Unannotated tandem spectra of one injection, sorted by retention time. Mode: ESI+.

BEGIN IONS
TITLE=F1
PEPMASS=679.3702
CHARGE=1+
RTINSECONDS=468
679.3676 5
554.2843 10
497.2866 10
372.2031 100
371.1954 38
END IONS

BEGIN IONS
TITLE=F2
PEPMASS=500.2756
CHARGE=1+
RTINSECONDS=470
426.2386 8
375.1850 40
374.2146 100
373.2107 36
358.1629 4
343.1641 12
301.1535 12
194.1171 16
181.1048 4
180.1012 7
126.0912 5
END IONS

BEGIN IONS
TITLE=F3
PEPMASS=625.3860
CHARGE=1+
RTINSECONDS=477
625.3871 29
500.3003 100
499.2974 44
498.2929 9
375.2171 19
374.2141 20
373.2103 9
END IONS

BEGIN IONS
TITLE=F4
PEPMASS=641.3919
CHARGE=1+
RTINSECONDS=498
609.3360 25
516.2661 8
484.2507 36
483.2455 11
456.2560 20
455.2550 9
335.1859 15
334.1839 17
333.1796 12
301.1544 7
293.1757 53
292.1728 100
291.1695 80
210.1021 8
209.0998 20
208.0960 25
194.1170 20
166.0857 14
END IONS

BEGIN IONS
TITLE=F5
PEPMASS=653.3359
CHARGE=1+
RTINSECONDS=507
653.3342 39
528.2479 53
510.2542 6
454.2162 5
443.2154 7
411.1885 13
403.1664 23
349.1570 63
347.1410 100
307.1474 18
305.1304 29
303.1700 8
224.0732 50
223.0656 9
194.1172 5
182.0630 8
END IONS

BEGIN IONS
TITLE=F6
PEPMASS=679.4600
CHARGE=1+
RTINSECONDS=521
679.6008 3
679.5570 3
679.4579 100
END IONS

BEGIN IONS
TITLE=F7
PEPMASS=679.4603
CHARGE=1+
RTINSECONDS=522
679.4576 100
END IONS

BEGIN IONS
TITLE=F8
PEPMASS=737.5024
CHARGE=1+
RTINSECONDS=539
737.5005 100
END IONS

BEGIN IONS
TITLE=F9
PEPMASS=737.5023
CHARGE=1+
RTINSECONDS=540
737.6626 3
737.6141 3
737.4999 100
END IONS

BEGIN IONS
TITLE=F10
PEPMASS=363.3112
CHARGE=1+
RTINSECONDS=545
363.2726 12
363.2225 34
363.1615 60
363.1104 100
363.0218 41
362.0993 34
362.0135 22
END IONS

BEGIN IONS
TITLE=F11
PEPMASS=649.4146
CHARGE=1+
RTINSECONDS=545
649.4122 100
END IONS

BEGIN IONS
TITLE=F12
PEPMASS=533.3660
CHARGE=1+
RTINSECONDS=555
533.3651 100
END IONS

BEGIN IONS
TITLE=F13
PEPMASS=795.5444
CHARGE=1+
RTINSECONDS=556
795.7241 3
795.6719 3
795.5417 100
END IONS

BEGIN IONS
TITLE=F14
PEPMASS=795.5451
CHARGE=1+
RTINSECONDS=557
795.7245 3
795.6725 3
795.5419 100
END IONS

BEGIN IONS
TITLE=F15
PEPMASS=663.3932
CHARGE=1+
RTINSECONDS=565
663.3894 100
506.9425 1
447.4972 1
257.1814 2
END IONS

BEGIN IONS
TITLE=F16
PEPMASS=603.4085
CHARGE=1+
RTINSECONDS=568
603.4056 100
561.3593 1
END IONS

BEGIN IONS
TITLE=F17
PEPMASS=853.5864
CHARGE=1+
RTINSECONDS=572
853.7865 3
853.5823 100
END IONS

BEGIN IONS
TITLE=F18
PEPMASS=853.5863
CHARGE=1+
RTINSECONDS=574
853.7867 4
853.7194 5
853.5820 100
END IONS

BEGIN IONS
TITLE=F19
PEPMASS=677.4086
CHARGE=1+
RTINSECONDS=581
677.4055 100
END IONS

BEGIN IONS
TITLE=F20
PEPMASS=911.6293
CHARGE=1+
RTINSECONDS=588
911.8489 3
911.7788 3
911.6235 100
END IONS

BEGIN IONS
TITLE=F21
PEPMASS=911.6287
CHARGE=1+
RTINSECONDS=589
911.8498 4
911.7755 5
911.6247 100
END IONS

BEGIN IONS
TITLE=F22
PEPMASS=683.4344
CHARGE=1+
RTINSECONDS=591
683.5776 3
683.5309 3
683.4315 100
END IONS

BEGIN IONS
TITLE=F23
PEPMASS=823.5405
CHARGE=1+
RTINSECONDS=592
823.5350 100
END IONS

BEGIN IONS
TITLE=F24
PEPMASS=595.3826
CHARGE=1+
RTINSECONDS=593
595.3798 100
END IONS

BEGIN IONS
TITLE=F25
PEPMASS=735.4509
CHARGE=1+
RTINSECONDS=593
735.4476 100
END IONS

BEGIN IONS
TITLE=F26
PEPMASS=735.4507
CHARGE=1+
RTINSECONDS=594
735.4479 100
END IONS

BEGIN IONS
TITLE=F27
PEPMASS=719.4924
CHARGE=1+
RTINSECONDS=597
719.6467 3
719.4890 100
END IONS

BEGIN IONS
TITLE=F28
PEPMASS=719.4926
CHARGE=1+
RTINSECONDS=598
719.4890 100
END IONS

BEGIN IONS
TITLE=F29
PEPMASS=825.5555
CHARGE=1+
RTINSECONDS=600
825.7458 4
825.6880 4
825.5526 100
END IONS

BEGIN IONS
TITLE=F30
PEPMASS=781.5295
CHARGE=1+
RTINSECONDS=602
781.7032 4
781.6478 3
781.5247 100
END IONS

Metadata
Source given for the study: environmental samples
Mass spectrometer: LTQ Orbitrap Elite
Sample: material: seawater or river water; extract: PPL solid-phase extraction; site: Tijuana River; setting: river water (Tijuana River); latitude and longitude as deposited: 32.55 N, 117.08 W; method: LC-MS/MS positive mode, LTQ Orbitrap Elite
Project: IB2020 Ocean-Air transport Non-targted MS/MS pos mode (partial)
